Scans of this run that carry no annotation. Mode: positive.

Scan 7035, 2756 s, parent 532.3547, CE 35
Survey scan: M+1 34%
big peaks, > 30 %: 432.1993 / 488.0308 | mid-size peaks, 5–30 %: 431.1414

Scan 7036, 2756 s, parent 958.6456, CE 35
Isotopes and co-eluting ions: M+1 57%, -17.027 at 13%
big peaks, > 30 %: 617.4963 / 681.4972 | mid-size peaks, 5–30 %: 337.2481 / 587.8357 / 589.5486 / 599.5650 / 680.8908 / 797.5643 / 940.6596 | small peaks, ≤ 5 %: 339.2076 / 419.3044 / 519.4843 / 859.5142 / 914.2066

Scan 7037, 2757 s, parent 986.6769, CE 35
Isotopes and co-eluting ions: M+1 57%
big peaks, > 30 %: 599.4759 / 617.5499 | mid-size peaks, 5–30 %: 337.3507

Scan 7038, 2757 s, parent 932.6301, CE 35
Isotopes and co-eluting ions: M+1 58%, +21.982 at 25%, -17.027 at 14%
big peaks, > 30 %: 313.3539 / 573.4014 / 591.3564 | mid-size peaks, 5–30 %: 335.3276 / 499.1166 / 544.6051 / 590.1542 / 609.5717 / 653.3527 / 655.5223 / 681.4501 / 714.7368 / 735.7327 / 742.7300 / 769.9350 / 787.2833 / 869.5189 / 887.0615 / 913.2913 | small peaks, ≤ 5 %: 388.1693 / 749.3073 / 889.6646 / 914.6317

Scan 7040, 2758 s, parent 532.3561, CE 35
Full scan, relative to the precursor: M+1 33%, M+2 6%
big peaks, > 30 %: 431.1763 / 487.2064 | mid-size peaks, 5–30 %: 375.1838 / 432.2123 / 488.2644

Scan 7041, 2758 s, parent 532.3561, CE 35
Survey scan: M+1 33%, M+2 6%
big peaks, > 30 %: 432.2128 / 488.1507 | mid-size peaks, 5–30 %: 431.3545 / 487.3895 | small peaks, ≤ 5 %: 376.2890

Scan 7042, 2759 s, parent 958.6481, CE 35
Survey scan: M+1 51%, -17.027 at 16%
big peaks, > 30 %: 617.4311 / 681.4504 | mid-size peaks, 5–30 %: 519.3655 / 599.6219 | small peaks, ≤ 5 %: 338.1989 / 589.6500

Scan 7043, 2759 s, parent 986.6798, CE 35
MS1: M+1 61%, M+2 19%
big peaks, > 30 %: 599.4443 / 617.4215 | mid-size peaks, 5–30 %: 337.3814

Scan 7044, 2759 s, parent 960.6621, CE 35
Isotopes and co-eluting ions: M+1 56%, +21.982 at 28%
big peaks, > 30 %: 335.3961 / 573.3934 / 591.2841 | mid-size peaks, 5–30 %: 317.2992 / 681.4360 / 682.2760

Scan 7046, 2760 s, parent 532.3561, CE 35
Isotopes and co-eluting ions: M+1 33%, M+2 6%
big peaks, > 30 %: 431.1198 / 487.1971 | mid-size peaks, 5–30 %: 375.1520 / 432.2578 / 488.1544

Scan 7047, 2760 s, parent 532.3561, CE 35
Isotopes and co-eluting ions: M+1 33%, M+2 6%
big peaks, > 30 %: 432.1528 / 488.1851 | mid-size peaks, 5–30 %: 431.1719 / 487.3997

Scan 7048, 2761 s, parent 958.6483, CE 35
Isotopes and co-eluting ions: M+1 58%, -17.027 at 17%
big peaks, > 30 %: 681.3925 | mid-size peaks, 5–30 %: 519.2865 / 599.5964 / 617.5630 / 797.6173 | small peaks, ≤ 5 %: 872.4182 / 926.3002

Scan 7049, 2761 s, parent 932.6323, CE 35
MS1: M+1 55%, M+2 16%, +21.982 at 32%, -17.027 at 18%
big peaks, > 30 %: 335.2870 / 573.4576 / 591.3561 | mid-size peaks, 5–30 %: 313.2024 / 381.6956 / 524.2274 / 590.7130 / 653.5610 / 655.1201 / 681.3102 / 683.3881 / 735.4159 / 751.9999 / 802.1068 / 810.5489 / 868.4435 / 869.2471 / 912.9500 | small peaks, ≤ 5 %: 313.8059 / 496.4037 / 602.2229 / 815.8597 / 851.4843

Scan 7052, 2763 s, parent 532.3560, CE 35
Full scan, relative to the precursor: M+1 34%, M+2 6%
big peaks, > 30 %: 431.1770 / 487.1339 | mid-size peaks, 5–30 %: 375.1353 / 432.2949 / 488.2407

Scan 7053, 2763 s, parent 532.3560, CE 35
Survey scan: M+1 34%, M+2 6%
big peaks, > 30 %: 432.1938 / 488.2066 | mid-size peaks, 5–30 %: 431.3674 / 487.3261

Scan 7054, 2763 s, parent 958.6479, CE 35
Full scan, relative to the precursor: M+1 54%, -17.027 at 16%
big peaks, > 30 %: 617.4801 / 681.5108 | mid-size peaks, 5–30 %: 337.1916 / 797.6362 | small peaks, ≤ 5 %: 519.4203

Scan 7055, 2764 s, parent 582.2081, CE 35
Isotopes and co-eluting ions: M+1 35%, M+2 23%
big peaks, > 30 %: 371.0046 | mid-size peaks, 5–30 %: 223.0780 / 355.0875 / 370.4039 / 518.8846

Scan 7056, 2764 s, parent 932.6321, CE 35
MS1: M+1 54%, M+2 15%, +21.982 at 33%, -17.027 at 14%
big peaks, > 30 %: 573.5493 / 591.2941 | mid-size peaks, 5–30 %: 317.2280 / 578.3755 / 653.4384 / 683.2827 / 735.5635 / 748.3968 / 869.3016 / 885.6102 / 914.5975 | small peaks, ≤ 5 %: 520.0005 / 801.3058 / 834.5955 / 874.4892 / 888.5760

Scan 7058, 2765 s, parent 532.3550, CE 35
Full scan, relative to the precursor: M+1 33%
big peaks, > 30 %: 431.1761 / 487.1461 | mid-size peaks, 5–30 %: 375.1920 / 432.1736 / 488.2441

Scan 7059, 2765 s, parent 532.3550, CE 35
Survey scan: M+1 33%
big peaks, > 30 %: 432.1523 / 488.1664 | mid-size peaks, 5–30 %: 431.4034 / 487.3809 | small peaks, ≤ 5 %: 376.3033

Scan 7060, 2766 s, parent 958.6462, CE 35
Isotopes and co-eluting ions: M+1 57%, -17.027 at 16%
big peaks, > 30 %: 681.4157 | mid-size peaks, 5–30 %: 519.3588 / 589.5217 / 599.5654 / 615.4631 / 616.9476 / 617.6514 | small peaks, ≤ 5 %: 587.4112

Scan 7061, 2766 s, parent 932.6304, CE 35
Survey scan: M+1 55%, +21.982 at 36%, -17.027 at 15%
big peaks, > 30 %: 313.3352 / 573.3698 / 591.4136 | mid-size peaks, 5–30 %: 335.3181 / 478.7995 / 549.2808 / 555.6788 / 590.6650 / 633.0064 / 636.2569 / 653.6706 / 683.6112 / 702.4783 / 735.3435 / 752.1187 / 753.3823 / 850.6801 / 869.4575 | small peaks, ≤ 5 %: 317.2795 / 437.4432 / 443.5204 / 461.2008 / 589.5911 / 715.4543 / 860.8008

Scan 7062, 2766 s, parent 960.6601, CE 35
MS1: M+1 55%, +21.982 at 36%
big peaks, > 30 %: 335.2557 / 573.4721 / 591.4250 / 681.4429 | mid-size peaks, 5–30 %: 317.2780 / 590.7259 / 682.4289 | small peaks, ≤ 5 %: 499.5704 / 683.3259

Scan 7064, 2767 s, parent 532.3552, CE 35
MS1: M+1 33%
big peaks, > 30 %: 431.1716 / 487.1732 | mid-size peaks, 5–30 %: 375.2175 / 432.2119 / 488.1377

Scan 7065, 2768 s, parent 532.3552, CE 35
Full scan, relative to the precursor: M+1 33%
big peaks, > 30 %: 432.2352 / 488.1704 | mid-size peaks, 5–30 %: 431.1501 / 487.3279 | small peaks, ≤ 5 %: 376.3007

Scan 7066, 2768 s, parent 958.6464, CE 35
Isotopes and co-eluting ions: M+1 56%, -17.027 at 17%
big peaks, > 30 %: 617.4990 / 681.4277 | mid-size peaks, 5–30 %: 519.2851 | small peaks, ≤ 5 %: 337.3325 / 587.7673 / 588.8112 / 599.5488 / 797.5811

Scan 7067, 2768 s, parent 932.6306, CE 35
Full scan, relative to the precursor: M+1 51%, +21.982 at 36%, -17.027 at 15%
big peaks, > 30 %: 573.6084 / 591.2862 | mid-size peaks, 5–30 %: 313.2271 / 572.9697 / 590.6642 / 681.4733 / 735.4623 / 751.4270 / 869.1744 / 913.8771 | small peaks, ≤ 5 %: 471.9477 / 886.2683

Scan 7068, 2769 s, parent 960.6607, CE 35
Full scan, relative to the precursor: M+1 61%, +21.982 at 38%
big peaks, > 30 %: 335.2542 / 573.5120 / 591.3401 / 681.5030 | mid-size peaks, 5–30 %: 317.3314 / 682.3791 / 683.3968 | small peaks, ≤ 5 %: 519.4934

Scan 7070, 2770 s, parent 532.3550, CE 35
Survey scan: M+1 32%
big peaks, > 30 %: 431.1728 / 487.1731 | mid-size peaks, 5–30 %: 375.1694 / 432.2532 / 488.1786

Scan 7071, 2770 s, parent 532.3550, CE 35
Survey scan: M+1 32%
big peaks, > 30 %: 432.1799 / 488.1647 | mid-size peaks, 5–30 %: 431.2074 / 487.3387 | small peaks, ≤ 5 %: 376.2786

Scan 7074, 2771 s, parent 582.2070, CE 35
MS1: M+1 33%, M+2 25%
big peaks, > 30 %: 371.0404 | mid-size peaks, 5–30 %: 355.0592 / 518.8026 | small peaks, ≤ 5 %: 223.0601

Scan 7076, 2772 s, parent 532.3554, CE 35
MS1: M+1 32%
big peaks, > 30 %: 431.1985 / 487.1804 | mid-size peaks, 5–30 %: 375.1403 / 432.1573 / 488.2504

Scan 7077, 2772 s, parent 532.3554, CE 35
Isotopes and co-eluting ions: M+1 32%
big peaks, > 30 %: 432.2150 / 487.6564 / 488.2990 | mid-size peaks, 5–30 %: 431.3421 | small peaks, ≤ 5 %: 376.2035

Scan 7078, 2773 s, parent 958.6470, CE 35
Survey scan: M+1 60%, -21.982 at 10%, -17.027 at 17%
big peaks, > 30 %: 617.5596 / 681.4202 | mid-size peaks, 5–30 %: 519.3611 / 599.7000 | small peaks, ≤ 5 %: 588.6522 / 797.7117

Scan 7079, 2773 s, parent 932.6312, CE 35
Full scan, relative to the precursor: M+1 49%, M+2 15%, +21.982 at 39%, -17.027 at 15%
big peaks, > 30 %: 573.3727 / 591.3950 | mid-size peaks, 5–30 %: 313.2448 / 335.3407 / 517.5381 / 526.4925 / 590.7632 / 649.5258 / 655.4987 / 681.3806 / 735.3891 / 868.2747 / 869.6047 / 913.6395 | small peaks, ≤ 5 %: 290.2750 / 519.2703 / 539.0589 / 551.2222 / 589.7809 / 699.1324 / 717.4470 / 757.6135 / 880.6984

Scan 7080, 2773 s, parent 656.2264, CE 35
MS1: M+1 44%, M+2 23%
big peaks, > 30 %: 355.1523 / 370.9807 / 444.9188 | mid-size peaks, 5–30 %: 207.0096 / 223.1013 / 267.0284 / 281.1317 / 429.0626 / 592.6913 | small peaks, ≤ 5 %: 296.8987 / 591.7789

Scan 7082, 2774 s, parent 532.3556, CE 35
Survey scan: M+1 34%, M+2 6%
big peaks, > 30 %: 431.1826 / 487.2115 | mid-size peaks, 5–30 %: 375.2049 / 432.1476 / 488.2355

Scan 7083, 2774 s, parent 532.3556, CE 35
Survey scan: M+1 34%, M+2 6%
big peaks, > 30 %: 432.1956 / 488.1604 | mid-size peaks, 5–30 %: 431.3298 / 487.3572

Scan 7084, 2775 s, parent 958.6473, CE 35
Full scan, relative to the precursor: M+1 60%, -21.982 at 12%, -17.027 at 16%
big peaks, > 30 %: 681.5351 | mid-size peaks, 5–30 %: 617.4102 / 797.6570 | small peaks, ≤ 5 %: 519.2955 / 680.8373 / 877.0838

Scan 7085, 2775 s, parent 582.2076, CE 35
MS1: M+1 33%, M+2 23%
big peaks, > 30 %: 370.9496 | mid-size peaks, 5–30 %: 355.0570 / 518.7756 | small peaks, ≤ 5 %: 223.1477

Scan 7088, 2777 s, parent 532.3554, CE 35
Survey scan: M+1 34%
big peaks, > 30 %: 431.1135 / 487.1445 | mid-size peaks, 5–30 %: 375.1548 / 432.1701 / 488.1580

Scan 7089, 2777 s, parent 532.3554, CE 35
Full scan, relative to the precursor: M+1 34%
big peaks, > 30 %: 432.1475 / 488.2166 | mid-size peaks, 5–30 %: 431.1395 / 487.4049 | small peaks, ≤ 5 %: 376.2905

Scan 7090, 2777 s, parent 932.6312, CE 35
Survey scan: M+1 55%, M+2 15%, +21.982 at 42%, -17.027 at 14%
big peaks, > 30 %: 313.2950 / 573.4985 / 591.2800 | mid-size peaks, 5–30 %: 437.5376 / 496.2592 / 499.5191 / 587.1668 / 647.4097 / 726.1589 / 735.5862 / 752.2814 / 845.4869 / 869.2950 / 871.2037 / 913.0068 / 914.0411 / 914.6644 | small peaks, ≤ 5 %: 599.4069 / 704.3480 / 771.8897

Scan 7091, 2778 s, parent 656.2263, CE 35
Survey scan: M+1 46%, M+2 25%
big peaks, > 30 %: 355.1947 / 370.9387 / 445.0905 | mid-size peaks, 5–30 %: 207.0773 / 223.0618 / 267.0807 / 297.0123 / 429.0870 / 444.4644 / 592.3146 / 592.9953 | small peaks, ≤ 5 %: 281.1367 / 637.3840

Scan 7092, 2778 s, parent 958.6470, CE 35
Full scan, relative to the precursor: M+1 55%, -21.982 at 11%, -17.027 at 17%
big peaks, > 30 %: 681.3668 | mid-size peaks, 5–30 %: 519.3359 / 617.5878 / 797.5438 | small peaks, ≤ 5 %: 587.4520

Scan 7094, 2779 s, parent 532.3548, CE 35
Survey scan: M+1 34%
big peaks, > 30 %: 431.1760 / 487.1724 | mid-size peaks, 5–30 %: 375.1285 / 432.1160 / 488.1986

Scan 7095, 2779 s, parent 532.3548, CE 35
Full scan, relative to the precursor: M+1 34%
big peaks, > 30 %: 432.1703 / 488.1859 | mid-size peaks, 5–30 %: 376.2838 / 431.1573 / 487.4678

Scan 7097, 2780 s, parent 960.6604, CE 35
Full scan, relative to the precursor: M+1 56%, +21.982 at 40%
big peaks, > 30 %: 313.3256 / 335.2858 / 573.5135 / 591.4343 | mid-size peaks, 5–30 %: 317.3240 / 681.3511 / 682.3745

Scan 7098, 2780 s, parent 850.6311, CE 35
big peaks, > 30 %: 337.3036 / 338.3059 / 339.3178 / 340.3515 / 626.5956 / 643.4838 / 644.5217 / 645.5683 | mid-size peaks, 5–30 %: 269.3139 / 270.1780 / 287.3224 / 288.1725 / 289.3042 / 341.3700 / 361.3726 / 362.4175 / 363.2492 / 551.6989 / 552.6086 / 553.5069 / 625.6672 / 627.4746 / 642.4378 / 789.2523 / 792.7009 | small peaks, ≤ 5 %: 364.4450

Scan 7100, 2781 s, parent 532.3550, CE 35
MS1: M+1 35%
big peaks, > 30 %: 431.1302 / 487.1417 | mid-size peaks, 5–30 %: 375.1245 / 432.2095 / 488.1904

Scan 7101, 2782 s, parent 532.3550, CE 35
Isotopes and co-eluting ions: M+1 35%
big peaks, > 30 %: 432.2250 / 488.1696 | mid-size peaks, 5–30 %: 431.3297 / 487.3581

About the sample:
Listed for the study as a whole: Physcomitrium patens, blank sample
Instrument: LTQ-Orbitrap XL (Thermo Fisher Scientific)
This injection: treatment: 34S treatment; organism: Physcomitrium patens; strain: Gransden
Data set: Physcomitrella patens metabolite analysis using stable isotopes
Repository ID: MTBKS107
